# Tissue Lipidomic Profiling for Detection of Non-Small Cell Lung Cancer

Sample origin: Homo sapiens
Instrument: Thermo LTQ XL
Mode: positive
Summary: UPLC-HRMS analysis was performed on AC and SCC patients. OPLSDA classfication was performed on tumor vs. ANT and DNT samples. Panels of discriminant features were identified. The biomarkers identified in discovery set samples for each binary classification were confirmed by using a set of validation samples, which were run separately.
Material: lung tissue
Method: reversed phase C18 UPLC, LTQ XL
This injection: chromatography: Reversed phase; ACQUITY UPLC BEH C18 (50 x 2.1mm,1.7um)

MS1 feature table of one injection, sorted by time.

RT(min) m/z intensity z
16.13 626.5208 2.7e5 -
16.13 105.4210 1.8e5 -
16.13 119.1067 1.7e5 -
16.13 284.2943 1.2e5 -
16.15 1000.8275 6.7e5 1
16.15 116.1473 6.2e5 -
16.15 794.7986 3.7e5 -
16.15 547.4711 3.1e5 -
16.15 567.4297 2.0e5 -
16.15 784.5798 1.3e5 -
16.18 867.6811 8.1e5 1
16.18 914.7845 5.7e5 1
16.18 102.1397 3.4e5 -
16.18 1018.8754 2.0e5 -
16.18 753.7496 1.6e5 -
16.21 893.6980 2.4e6 1
16.21 851.7083 1.7e6 1
16.21 919.7139 1.4e6 1
16.21 841.6658 8.8e5 1
16.21 523.4712 8.3e5 -
16.21 521.4560 4.0e5 -
16.21 218.1905 2.8e5 -
16.21 1075.9108 2.8e5 -
16.21 727.6978 2.6e5 -
16.21 1026.8442 2.3e5 -
16.21 104.1283 1.8e5 -
16.24 903.7392 2.8e6 1
16.24 852.7990 2.4e6 1
16.24 974.8132 2.2e6 1
16.24 872.8384 1.3e6 1
16.24 872.8559 1.2e6 1
16.24 928.8311 9.9e5 -
16.24 910.7829 7.5e5 1
16.24 693.6254 5.1e5 -
16.24 673.5902 4.8e5 -
16.24 898.8563 4.5e5 -
16.24 752.7106 4.0e5 1
16.24 989.7783 3.8e5 2
16.24 953.7556 3.3e5 -
16.24 1136.8995 2.7e5 -
16.24 855.7425 2.2e5 -
16.24 343.2951 1.9e5 -
16.24 457.4358 1.9e5 -
16.24 696.5766 1.7e5 -
16.26 825.6923 1.4e6 1
16.26 1076.9357 4.2e5 -
16.26 105.4218 2.7e5 -
16.26 1032.8928 2.2e5 -
16.26 628.5367 2.0e5 -
16.26 283.2821 1.6e5 -
16.26 969.7283 1.6e5 -
16.26 100.5360 1.3e5 -
16.29 102.1250 2.2e6 -
16.29 936.8006 3.4e5 1
16.29 740.7111 3.3e5 -
16.29 102.8653 2.8e5 -
16.29 734.7340 2.7e5 -
16.29 1052.8590 1.8e5 -
16.29 752.5579 1.5e5 -
16.32 102.1170 3.9e5 -
16.32 803.6524 3.0e5 -
16.32 971.7428 1.9e5 -
16.35 716.6328 1.6e6 1
16.35 829.6654 7.6e5 1
16.35 1034.9065 2.3e5 -
16.35 1020.8901 2.0e5 -
16.37 813.6912 2.1e6 1
16.37 671.5721 2.0e6 1
16.37 839.7077 2.0e6 1
16.37 929.7542 1.6e6 1
16.37 102.7551 9.9e5 -
16.37 855.6822 8.6e5 1
16.37 549.4871 8.4e5 -
16.37 1008.8942 8.3e5 1
16.37 787.6750 7.5e5 1
16.37 865.7228 7.4e5 1
16.37 537.4869 7.1e5 1
16.37 102.8666 5.6e5 -
16.37 766.7266 5.5e5 1
16.37 640.6015 5.1e5 -
16.37 945.7296 5.0e5 1
16.37 563.5026 4.5e5 -
16.37 102.7531 4.5e5 -
16.37 808.8158 4.1e5 -
16.37 135.1167 3.3e5 -
16.37 808.6577 3.0e5 -
16.37 955.7707 2.9e5 1
16.37 778.7267 2.6e5 1
16.37 1026.7892 2.5e5 2
16.37 105.6456 2.0e5 -
16.40 866.8144 2.9e6 1
16.40 994.8783 8.1e5 1
16.40 801.6928 7.4e5 1
16.40 100.0858 5.5e5 -
16.40 161.1323 5.4e5 -
16.40 147.1166 5.2e5 -
16.40 243.2103 4.8e5 -
16.40 119.0855 3.5e5 -
16.40 257.2259 3.0e5 -
16.40 149.1323 2.7e5 -
16.40 219.2104 2.5e5 -
16.43 1017.9325 3.5e5 -
16.43 817.6662 3.1e5 1
16.43 175.1479 3.1e5 -
16.43 792.7422 2.1e5 -
16.43 133.1011 2.0e5 -
16.46 136.0215 2.4e6 -
16.46 827.7081 1.9e6 -
16.46 961.8893 6.8e5 -
16.46 116.1390 4.0e5 -
16.46 524.4747 3.0e5 -
16.46 552.5055 3.0e5 -
16.46 105.0951 2.5e5 -
16.46 102.0936 2.4e5 -
16.46 874.9213 2.4e5 -
16.46 754.7233 2.1e5 -
16.46 102.2050 1.9e5 -
16.46 109.4320 1.7e5 -
16.46 280.2630 1.7e5 -
16.46 101.0964 1.4e5 -
16.46 103.7620 1.4e5 -
16.49 880.8292 2.8e6 1
16.49 895.7132 2.7e6 1
16.49 100.0868 2.2e6 -
16.49 976.8287 1.6e6 1
16.49 100.1980 1.4e6 -
16.49 921.7276 1.4e6 1
16.49 575.5022 1.2e6 1
16.49 912.7990 1.0e6 1
16.49 870.7009 6.8e5 -
16.49 1002.8449 5.6e5 1
16.49 868.8228 5.0e5 -
16.49 916.8026 4.9e5 -
16.49 104.9842 4.8e5 -
16.49 844.6862 4.7e5 -
16.49 106.5416 4.3e5 -
16.49 938.8110 4.2e5 1
16.49 935.8692 3.7e5 -
16.49 218.6944 3.3e5 -
16.49 550.4901 3.1e5 -
16.49 106.6530 2.6e5 -
16.49 103.6508 2.4e5 -
16.49 104.9827 2.3e5 -
16.49 218.9452 2.3e5 -
16.49 106.5399 2.1e5 -
16.49 212.1905 2.0e5 -
16.49 102.0918 1.9e5 -
16.49 107.8747 1.8e5 -
16.49 100.7600 1.6e5 -
16.49 701.4916 1.5e5 -
16.49 225.1982 1.5e5 -
16.51 996.8913 5.2e5 -
16.51 102.9779 4.0e5 -
16.51 780.7417 3.2e5 -
16.51 318.2997 1.9e5 -
16.51 856.7736 1.9e5 -
16.54 718.6479 1.6e6 1
16.54 398.2321 1.7e5 -
16.54 883.8384 1.5e5 -
16.54 210.0839 1.4e5 -
16.57 869.6977 1.4e6 -
16.57 828.7120 9.3e5 -
16.57 843.6829 7.9e5 -
16.57 551.5022 7.8e5 -
16.57 1076.9325 3.8e5 1
16.57 102.1005 2.9e5 -
16.57 565.5181 2.5e5 -
16.57 116.1071 1.8e5 -
16.57 100.7602 1.6e5 -
16.57 172.1523 1.3e5 -
16.60 894.8441 2.3e6 1
16.60 978.8430 1.2e6 1
16.60 815.7075 8.7e5 1
16.60 931.7715 6.3e5 1
16.60 102.9791 5.4e5 -
16.60 831.6824 3.7e5 1
16.60 997.8970 3.4e5 -
16.60 103.0902 3.0e5 -
16.60 744.6621 2.7e5 -
16.60 957.7844 2.6e5 -
16.60 781.7441 2.3e5 -
16.60 845.6890 2.1e5 -
16.62 841.7235 1.4e6 1
16.62 867.7391 9.0e5 1
16.62 857.6971 7.1e5 1
16.62 893.7547 4.5e5 1
16.62 909.8078 3.1e5 -
16.62 947.7428 3.1e5 1
16.62 908.8044 3.0e5 -
16.62 1036.9221 1.3e5 -
16.62 768.7407 1.3e5 -
16.65 883.7128 4.7e5 1
16.65 1010.9076 4.5e5 1
16.65 882.7893 3.8e5 1
16.65 1004.8599 2.8e5 1
16.65 564.5057 1.7e5 -
16.65 226.1798 1.4e5 -
16.68 914.8150 1.7e6 1
16.68 100.3100 7.2e5 -
16.68 116.1476 4.4e5 -
